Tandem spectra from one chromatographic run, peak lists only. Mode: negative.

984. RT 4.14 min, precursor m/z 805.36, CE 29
773.46|1.00;774.41|0.17;682.31|0.04

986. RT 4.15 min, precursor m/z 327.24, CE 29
229.08|1.00;291.07|0.55;211.12|0.45;170.93|0.23;309.15|0.22;209.03|0.17;221.02|0.15;238.99|0.15;230.16|0.10;292.18|0.10

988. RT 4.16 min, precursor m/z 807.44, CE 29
774.37|1.00;773.40|0.90;775.36|0.27;683.33|0.03;682.27|0.03

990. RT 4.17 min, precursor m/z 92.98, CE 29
92.83|1.00;60.90|0.01;73.88|0.01

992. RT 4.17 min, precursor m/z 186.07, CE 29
166.86|1.00;167.86|0.58;123.92|0.37;146.89|0.34;147.79|0.31;165.91|0.28;124.99|0.27;146.21|0.26;140.90|0.22;115.79|0.17

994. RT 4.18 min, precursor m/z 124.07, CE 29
123.83|1.00;61.75|0.97;79.73|0.72;104.81|0.28;79.10|0.24;91.79|0.09;104.00|0.07;90.71|0.06;92.83|0.05;59.79|0.05

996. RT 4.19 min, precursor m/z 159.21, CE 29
159.05|1.00;114.85|0.07

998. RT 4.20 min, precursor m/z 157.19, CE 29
157.04|1.00;138.93|0.01;113.09|0.01

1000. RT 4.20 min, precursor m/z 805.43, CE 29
773.44|1.00;772.42|0.47;774.47|0.36;729.50|0.15;682.23|0.07;728.32|0.05;650.39|0.04;683.36|0.04;760.29|0.04;730.51|0.03

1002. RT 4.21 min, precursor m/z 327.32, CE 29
170.95|1.00;291.22|0.33;309.28|0.25;201.02|0.19;229.02|0.16;239.21|0.09;211.01|0.08;172.16|0.08;292.33|0.06;221.12|0.05

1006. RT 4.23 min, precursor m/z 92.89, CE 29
92.76|1.00;74.89|0.01

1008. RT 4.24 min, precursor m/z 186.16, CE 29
166.87|1.00;167.91|0.51;123.94|0.50;147.92|0.42;146.98|0.37;165.88|0.32;125.09|0.27;122.90|0.22;91.83|0.20;90.78|0.17

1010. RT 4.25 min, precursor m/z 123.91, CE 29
61.69|1.00;79.52|0.70;123.84|0.59;104.94|0.22;90.75|0.11;104.17|0.08;59.74|0.07;91.78|0.05;92.94|0.03

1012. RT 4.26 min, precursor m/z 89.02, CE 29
88.84|1.00;74.93|0.01

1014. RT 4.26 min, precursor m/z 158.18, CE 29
158.13|1.00;157.25|0.21

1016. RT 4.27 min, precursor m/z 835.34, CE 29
803.28|1.00;804.32|0.35;771.38|0.21;712.28|0.13;772.42|0.10;713.23|0.04;801.29|0.03

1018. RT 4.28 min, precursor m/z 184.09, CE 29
165.95|1.00;165.00|0.66;88.82|0.53;138.86|0.41;140.94|0.36;146.95|0.26;154.98|0.22;140.01|0.19;145.94|0.18;89.91|0.18

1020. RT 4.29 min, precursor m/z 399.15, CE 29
240.92|1.00;242.00|0.07

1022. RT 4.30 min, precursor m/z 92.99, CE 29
92.69|1.00;91.86|0.06

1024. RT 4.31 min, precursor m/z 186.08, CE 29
167.02|1.00;167.94|0.65;165.97|0.48;148.03|0.45;123.84|0.43;124.77|0.40;140.91|0.35;146.87|0.35;91.84|0.26;92.78|0.25

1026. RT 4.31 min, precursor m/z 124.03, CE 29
61.71|1.00;79.56|0.90;124.02|0.71;104.94|0.25;90.74|0.11;103.79|0.09;105.93|0.07;91.86|0.06;59.91|0.05;92.90|0.02

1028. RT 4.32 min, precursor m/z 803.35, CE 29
771.40|1.00;772.38|0.40;727.45|0.09;728.49|0.03

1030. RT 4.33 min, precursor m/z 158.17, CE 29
158.08|1.00;157.13|0.24

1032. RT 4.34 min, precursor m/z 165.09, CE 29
136.81|1.00;148.83|0.56;120.91|0.44;146.93|0.38;132.86|0.31;74.81|0.27;164.79|0.23;135.90|0.23;92.83|0.21;73.75|0.20

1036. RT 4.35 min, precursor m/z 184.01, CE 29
164.96|1.00;166.00|0.97;88.80|0.63;138.91|0.50;139.81|0.47;145.98|0.40;140.88|0.37;90.80|0.30;120.93|0.27;131.84|0.25

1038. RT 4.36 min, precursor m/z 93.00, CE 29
92.80|1.00;72.77|0.01;61.93|0.01;89.92|0.01

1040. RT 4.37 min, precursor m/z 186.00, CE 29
166.97|1.00;168.00|0.50;165.78|0.48;146.97|0.45;148.03|0.44;123.88|0.42;140.86|0.34;92.87|0.32;91.85|0.29;124.92|0.26

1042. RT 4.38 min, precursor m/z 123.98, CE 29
61.79|1.00;123.87|0.53;79.61|0.50;104.89|0.32;90.89|0.12;78.82|0.09;103.82|0.08;76.81|0.06;59.67|0.06;91.81|0.06

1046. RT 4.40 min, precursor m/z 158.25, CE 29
158.04|1.00;114.85|0.01

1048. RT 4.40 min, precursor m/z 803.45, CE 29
771.31|1.00;772.34|0.28;727.48|0.02

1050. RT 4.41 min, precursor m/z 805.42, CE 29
772.40|1.00;771.36|0.80;773.38|0.26

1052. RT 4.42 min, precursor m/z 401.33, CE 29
385.06|1.00;385.84|0.50

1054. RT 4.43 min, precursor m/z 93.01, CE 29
92.75|1.00;72.88|0.01;61.94|0.01

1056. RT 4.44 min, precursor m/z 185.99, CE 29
166.98|1.00;146.82|0.39;167.96|0.36;147.98|0.34;123.87|0.33;166.00|0.30;91.93|0.27;124.94|0.20;115.84|0.19;92.77|0.18

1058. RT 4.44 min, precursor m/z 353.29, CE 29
124.94|1.00;309.07|0.98;195.02|0.89;136.84|0.19;310.05|0.14;291.05|0.12;151.01|0.09;126.02|0.08;238.90|0.08;220.90|0.08

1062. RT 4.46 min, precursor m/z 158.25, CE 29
158.05|1.00;114.87|0.01;112.89|0.01

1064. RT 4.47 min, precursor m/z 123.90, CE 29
61.71|1.00;123.80|0.91;79.60|0.85;104.86|0.25;103.81|0.16;59.77|0.13;91.90|0.11;90.74|0.06;105.91|0.03;93.95|0.03

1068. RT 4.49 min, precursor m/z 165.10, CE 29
136.82|1.00;148.98|0.58;146.97|0.36;120.80|0.34;132.74|0.34;165.01|0.33;74.90|0.30;92.79|0.24;135.82|0.23;73.79|0.21

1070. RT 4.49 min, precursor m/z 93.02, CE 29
92.77|1.00

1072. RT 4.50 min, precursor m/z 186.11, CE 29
167.02|1.00;123.86|0.53;146.94|0.48;167.99|0.43;148.04|0.42;165.86|0.38;124.97|0.33;122.93|0.23;91.85|0.21;92.91|0.20

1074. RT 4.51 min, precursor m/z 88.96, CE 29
88.91|1.00;87.89|0.16

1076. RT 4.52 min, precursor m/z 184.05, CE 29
165.86|1.00;165.07|0.81;88.87|0.45;120.80|0.33;145.88|0.30;147.01|0.29;138.94|0.28;141.05|0.27;115.78|0.19;132.82|0.18

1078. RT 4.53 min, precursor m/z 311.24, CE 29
293.00|1.00;267.25|0.81;294.20|0.19;268.27|0.14

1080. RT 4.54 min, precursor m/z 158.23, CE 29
158.12|1.00;114.76|0.02;112.94|0.01;128.83|0.01

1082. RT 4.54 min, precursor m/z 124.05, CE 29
61.74|1.00;79.62|0.79;123.87|0.59;104.83|0.26;103.89|0.14;91.78|0.12;90.78|0.11;59.66|0.08;105.82|0.03;109.04|0.03

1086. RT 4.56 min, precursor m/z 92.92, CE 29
92.71|1.00;91.87|0.06

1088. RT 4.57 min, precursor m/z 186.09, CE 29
166.95|1.00;123.83|0.64;166.10|0.63;167.99|0.51;147.91|0.51;147.00|0.45;124.81|0.42;90.79|0.26;91.71|0.26;92.92|0.26

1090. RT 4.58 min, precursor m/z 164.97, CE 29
136.78|1.00;148.89|0.59;132.88|0.46;120.79|0.42;136.11|0.40;73.81|0.34;164.99|0.32;147.03|0.30;92.88|0.23;74.82|0.23

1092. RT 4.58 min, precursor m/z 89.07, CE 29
88.69|1.00;87.82|0.12

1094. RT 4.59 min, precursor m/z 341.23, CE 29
243.02|1.00;225.08|0.85;291.31|0.48;210.98|0.29;193.03|0.26;323.19|0.20;253.23|0.15;171.08|0.14;244.13|0.13;305.29|0.12

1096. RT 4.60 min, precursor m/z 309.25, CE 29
291.26|1.00;171.01|0.09

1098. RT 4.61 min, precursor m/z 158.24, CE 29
158.07|1.00;114.74|0.03;128.85|0.01;139.04|0.01

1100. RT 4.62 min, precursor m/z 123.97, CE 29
61.69|1.00;79.64|0.71;123.68|0.65;104.84|0.40;59.78|0.12;90.84|0.10;91.72|0.09;103.92|0.05;105.86|0.02

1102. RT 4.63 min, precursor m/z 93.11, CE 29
92.75|1.00;60.95|0.01

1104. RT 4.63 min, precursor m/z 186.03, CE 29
166.96|1.00;168.02|0.61;146.92|0.49;123.78|0.46;165.94|0.38;147.96|0.38;91.85|0.34;92.81|0.30;124.92|0.23;90.72|0.23

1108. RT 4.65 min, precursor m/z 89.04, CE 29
88.87|1.00;87.76|0.10

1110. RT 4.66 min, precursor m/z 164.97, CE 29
136.80|1.00;148.86|0.64;120.72|0.33;146.89|0.28;135.80|0.25;164.98|0.25;73.84|0.24;92.92|0.20;101.77|0.19;74.80|0.19

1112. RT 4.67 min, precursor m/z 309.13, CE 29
291.18|1.00;211.12|0.12

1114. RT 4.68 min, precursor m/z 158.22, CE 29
158.08|1.00;114.85|0.01;112.90|0.01

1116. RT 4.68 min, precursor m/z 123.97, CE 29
61.77|1.00;123.78|0.78;79.81|0.34;104.81|0.31;103.79|0.14;78.99|0.13;90.88|0.11;59.89|0.10;92.13|0.05;92.83|0.04

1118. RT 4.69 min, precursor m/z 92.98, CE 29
92.81|1.00;60.92|0.01;61.99|0.01;58.94|0.01;63.93|0.01

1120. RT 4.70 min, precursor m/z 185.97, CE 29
166.94|1.00;167.90|0.49;146.82|0.45;165.68|0.42;147.94|0.40;123.95|0.31;92.85|0.28;141.00|0.28;90.82|0.24;125.02|0.20

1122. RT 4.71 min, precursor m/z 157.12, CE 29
157.01|1.00;112.89|0.01;138.94|0.01

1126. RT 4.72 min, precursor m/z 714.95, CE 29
671.20|1.00;670.00|0.05;307.10|0.02

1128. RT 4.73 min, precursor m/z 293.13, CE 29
236.10|1.00;221.14|0.28

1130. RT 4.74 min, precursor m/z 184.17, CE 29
166.04|1.00;164.95|0.75;88.86|0.63;138.93|0.45;145.95|0.37;140.90|0.32;152.82|0.29;90.80|0.29;140.09|0.28;120.96|0.28

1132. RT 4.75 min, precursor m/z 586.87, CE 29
293.04|1.00;235.98|0.33;221.16|0.20

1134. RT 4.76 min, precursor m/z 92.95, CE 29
92.78|1.00;71.88|0.01

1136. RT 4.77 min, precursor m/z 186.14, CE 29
166.93|1.00;123.86|0.58;167.88|0.47;146.91|0.42;147.80|0.42;124.98|0.28;165.84|0.26;91.82|0.22;141.03|0.20;92.92|0.19

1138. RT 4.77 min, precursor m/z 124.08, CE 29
61.76|1.00;79.62|0.55;123.79|0.49;104.84|0.27;90.82|0.09;78.61|0.07;91.76|0.07;103.89|0.06;59.72|0.05;80.95|0.03

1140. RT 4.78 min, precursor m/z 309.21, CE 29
291.24|1.00;292.17|0.15;170.94|0.09;227.03|0.08;219.10|0.08;273.15|0.05;201.13|0.04;265.13|0.04;209.18|0.03;179.00|0.02

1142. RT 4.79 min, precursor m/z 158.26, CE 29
158.09|1.00;114.75|0.05;112.92|0.01;111.88|0.01;138.96|0.01

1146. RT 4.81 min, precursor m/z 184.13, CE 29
165.86|1.00;165.00|0.65;88.83|0.63;120.70|0.45;145.90|0.44;140.95|0.44;138.91|0.36;139.95|0.23;132.99|0.22;89.81|0.22

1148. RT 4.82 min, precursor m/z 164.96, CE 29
136.88|1.00;148.88|0.55;132.91|0.37;120.85|0.31;164.95|0.31;146.98|0.30;135.98|0.26;73.77|0.24;100.91|0.23;74.87|0.19

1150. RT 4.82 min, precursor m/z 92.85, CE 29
92.80|1.00;71.92|0.01

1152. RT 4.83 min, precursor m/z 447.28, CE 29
148.94|1.00;190.85|0.51;233.00|0.46;292.99|0.29;160.84|0.14;232.36|0.11;130.94|0.07;179.03|0.04

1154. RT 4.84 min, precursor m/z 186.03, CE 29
166.97|1.00;167.96|0.53;148.06|0.47;165.84|0.46;146.89|0.43;123.85|0.39;91.79|0.27;92.82|0.18;124.78|0.17;140.91|0.17

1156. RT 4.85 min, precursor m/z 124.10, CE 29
61.84|1.00;79.57|0.93;123.79|0.83;104.89|0.32;90.81|0.14;59.79|0.11;103.91|0.11;91.83|0.07;92.91|0.07;105.85|0.05

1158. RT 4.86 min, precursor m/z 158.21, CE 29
158.05|1.00;114.82|0.03;138.86|0.01;113.01|0.01

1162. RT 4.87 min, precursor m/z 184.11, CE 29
166.02|1.00;164.93|0.66;88.77|0.53;120.81|0.36;145.99|0.26;90.74|0.23;146.93|0.23;91.81|0.21;139.02|0.21;132.96|0.19

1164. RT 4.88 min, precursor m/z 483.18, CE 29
178.86|1.00;142.85|0.07;160.88|0.06;277.21|0.02;447.17|0.02

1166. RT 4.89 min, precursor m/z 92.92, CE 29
92.79|1.00;73.88|0.01;72.94|0.01;71.90|0.01;59.98|0.01

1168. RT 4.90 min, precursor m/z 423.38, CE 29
291.14|1.00;292.23|0.14;160.86|0.09

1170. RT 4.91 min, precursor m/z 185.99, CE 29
166.96|1.00;147.99|0.58;166.05|0.58;167.94|0.56;147.04|0.48;123.91|0.43;91.83|0.29;92.80|0.26;124.96|0.26;121.89|0.25

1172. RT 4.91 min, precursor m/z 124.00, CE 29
123.82|1.00;61.73|0.83;79.77|0.44;79.08|0.25;104.85|0.23;59.63|0.17;90.70|0.11;103.94|0.09;92.73|0.08;61.09|0.06

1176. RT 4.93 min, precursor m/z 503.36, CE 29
359.18|1.00;485.26|0.20;360.25|0.15;341.37|0.10;160.98|0.07;486.32|0.04;197.12|0.04;467.17|0.03;385.24|0.03;305.22|0.03

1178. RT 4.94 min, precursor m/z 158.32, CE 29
158.11|1.00;114.83|0.07;112.89|0.01;139.01|0.01;128.87|0.01;114.03|0.01

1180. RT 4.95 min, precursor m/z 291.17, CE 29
160.89|1.00;100.85|0.18;112.82|0.12;158.99|0.11;143.00|0.06;96.93|0.03;98.74|0.03;124.84|0.02

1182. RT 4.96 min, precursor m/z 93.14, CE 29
92.75|1.00;91.75|0.03

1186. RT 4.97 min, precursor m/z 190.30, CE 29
190.19|1.00;189.17|0.08

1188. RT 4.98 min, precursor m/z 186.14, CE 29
166.96|1.00;167.88|0.43;123.95|0.41;165.82|0.39;147.98|0.39;146.94|0.30;92.87|0.26;124.97|0.25;91.84|0.23;186.07|0.22

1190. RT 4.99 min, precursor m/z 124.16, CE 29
61.76|1.00;123.81|1.00;79.81|0.57;104.85|0.18;79.06|0.17;90.84|0.17;59.97|0.09;80.72|0.05;103.80|0.05;91.71|0.04

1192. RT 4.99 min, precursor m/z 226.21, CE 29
209.05|1.00;208.06|0.94;198.17|0.29;181.01|0.13;209.98|0.10;199.12|0.03;182.02|0.03;178.95|0.02

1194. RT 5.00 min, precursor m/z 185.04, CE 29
166.02|1.00;185.02|0.99;167.03|0.67;146.87|0.56;88.76|0.32;165.11|0.31;91.83|0.26;92.81|0.25;115.88|0.25;146.03|0.23

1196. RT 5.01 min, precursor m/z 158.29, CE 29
158.02|1.00;114.87|0.08;112.81|0.02;138.93|0.01;111.89|0.01;96.90|0.01;128.83|0.01

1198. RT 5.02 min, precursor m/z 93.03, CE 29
92.81|1.00;72.93|0.01

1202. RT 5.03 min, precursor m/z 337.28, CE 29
140.97|1.00;122.93|0.42;319.14|0.31;124.92|0.23;194.97|0.18;217.07|0.04;104.94|0.04;137.06|0.03

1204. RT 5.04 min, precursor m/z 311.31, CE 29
293.26|1.00;171.01|0.28;201.06|0.16;294.22|0.15;292.17|0.11;275.13|0.11;185.05|0.03;210.01|0.03;267.17|0.03;183.03|0.03

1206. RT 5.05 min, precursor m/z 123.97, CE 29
61.78|1.00;123.80|0.81;79.89|0.63;104.73|0.24;79.13|0.24;90.74|0.16;103.68|0.14;91.85|0.06;81.03|0.02

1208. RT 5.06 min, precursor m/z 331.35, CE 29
313.32|1.00;331.25|0.28;314.29|0.23

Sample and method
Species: Nicotiana tabacum
This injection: method: LC-MS negative ion mode, Thermo LTQ; strain: White Burley; material: leaf
Dataset: M-CMV infected Nicotiana tabacum
